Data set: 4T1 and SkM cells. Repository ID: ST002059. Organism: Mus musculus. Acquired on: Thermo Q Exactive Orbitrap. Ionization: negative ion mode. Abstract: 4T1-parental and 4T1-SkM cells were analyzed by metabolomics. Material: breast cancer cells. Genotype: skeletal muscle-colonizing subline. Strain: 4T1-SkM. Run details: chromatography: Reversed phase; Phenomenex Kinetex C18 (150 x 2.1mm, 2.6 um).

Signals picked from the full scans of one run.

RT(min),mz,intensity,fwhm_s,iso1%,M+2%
1.72,189.113,3.1e4,2,-,-
1.72,199.097,2.6e4,4,-,-
1.72,330.204,1.9e4,3,-,-
1.72,300.193,1.7e4,2,-,-
1.72,245.139,1.7e4,6,-,-
1.72,92.928,1.2e4,17,-,-
1.72,153.091,1.2e4,3,-,-
1.72,215.092,1.1e4,4,-,-
1.72,288.145,1.1e4,2,-,-
1.72,241.108,8.2e3,3,-,-
1.72,144.110,5.5e3,11,-,-
1.72,144.074,4.6e3,6,-,-
1.72,147.019,4.2e3,15,-,-
1.73,200.129,8.3e4,2,-,-
1.73,227.092,7.5e4,2,-,-
1.73,453.064,3.5e4,2,-,-
1.73,171.047,2.7e4,3,-,-
1.73,273.135,2.1e4,3,-,-
1.73,257.140,1.6e4,4,-,-
1.73,364.188,1.3e4,2,-,-
1.73,235.063,9.8e3,2,-,-
1.73,229.108,9.0e3,4,-,-
1.73,259.155,8.4e3,5,-,-
1.73,139.112,7.5e3,3,-,-
1.74,101.059,9.0e4,16,-,-
1.74,135.044,8.6e4,3,-,-
1.74,118.926,4.2e4,4,-,-
1.74,244.155,3.8e4,2,-,-
1.74,125.096,1.7e4,4,-,-
1.74,167.019,1.5e4,3,-,-
1.74,288.182,1.4e4,3,-,-
1.74,258.135,1.4e4,3,-,-
1.74,173.081,1.2e4,6,-,-
1.74,219.106,9.7e3,4,-,-
1.74,217.144,6.2e3,3,-,-
1.75,234.064,6.2e4,2,-,-
1.75,287.150,5.4e4,2,-,-
1.75,183.102,5.3e4,3,-,-
1.75,227.041,3.8e4,4,-,-
1.75,275.150,3.7e4,2,-,-
1.75,179.071,3.1e4,2,-,-
1.75,193.090,2.9e4,2,-,-
1.75,122.023,2.6e4,22,-,-
1.75,239.129,2.0e4,3,-,-
1.75,243.124,1.6e4,4,-,-
1.75,231.124,1.5e4,3,-,-
1.75,237.116,1.4e4,5,-,-
1.75,171.077,1.2e4,3,-,-
1.75,225.113,1.2e4,5,-,-
1.75,271.155,1.2e4,6,-,-
1.75,331.140,6.0e3,2,-,-
1.76,241.574,9.1e4,2,-,-
1.76,115.919,8.9e4,28,-,-
1.76,227.129,7.8e4,2,-,-
1.76,127.112,4.3e4,2,-,-
1.76,247.072,4.2e4,1,-,-
1.76,167.107,3.2e4,2,-,-
1.76,161.045,2.3e4,16,-,-
1.76,159.938,2.2e4,9,-,-
1.76,269.140,2.2e4,5,-,-
1.76,183.138,2.1e4,2,-,-
1.76,233.121,1.4e4,2,-,-
1.76,258.171,1.4e4,4,-,-
1.76,179.056,1.2e4,60,-,-
1.76,283.155,8.5e3,2,-,-
1.76,139.039,5.4e3,19,-,-
1.76,497.167,7.6e4,3,-,-
1.76,161.063,2.6e4,4,-,-
1.76,141.127,2.2e4,2,-,-
1.76,76.968,1.7e4,2,-,-
1.76,165.055,1.6e4,3,-,-
1.76,313.166,1.5e4,2,-,-
1.76,253.111,1.3e4,4,-,-
1.76,161.935,1.2e4,7,-,-
1.76,185.092,5.3e3,3,-,-
1.77,168.102,7.6e4,2,-,-
1.77,157.068,6.7e4,4,-,-
1.77,235.101,3.3e4,4,-,-
1.77,369.228,2.1e4,4,-,-
1.77,287.064,1.5e4,2,-,-
1.77,153.055,6.2e3,8,-,-
1.77,257.103,5.7e3,5,-,-
1.78,329.124,4.3e4,2,-,-
1.78,301.166,4.1e4,2,-,-
1.78,342.001,3.8e4,5,-,-
1.78,341.003,2.4e4,7,-,-
1.78,289.166,2.1e4,2,-,-
1.78,261.026,1.4e4,2,-,-
1.78,197.154,1.4e4,2,-,-
1.78,383.010,8.8e3,2,-,-
1.78,207.051,8.3e3,16,-,-
1.78,175.079,7.3e4,5,-,-
1.78,223.100,5.3e4,5,-,-
1.78,465.144,4.3e4,2,-,-
1.78,209.085,3.4e4,6,-,-
1.78,479.160,3.3e4,2,-,-
1.78,93.000,3.2e4,10,-,-
1.78,411.188,2.7e4,1,-,-
1.78,305.033,2.4e4,3,-,-
1.78,247.137,2.3e4,2,-,-
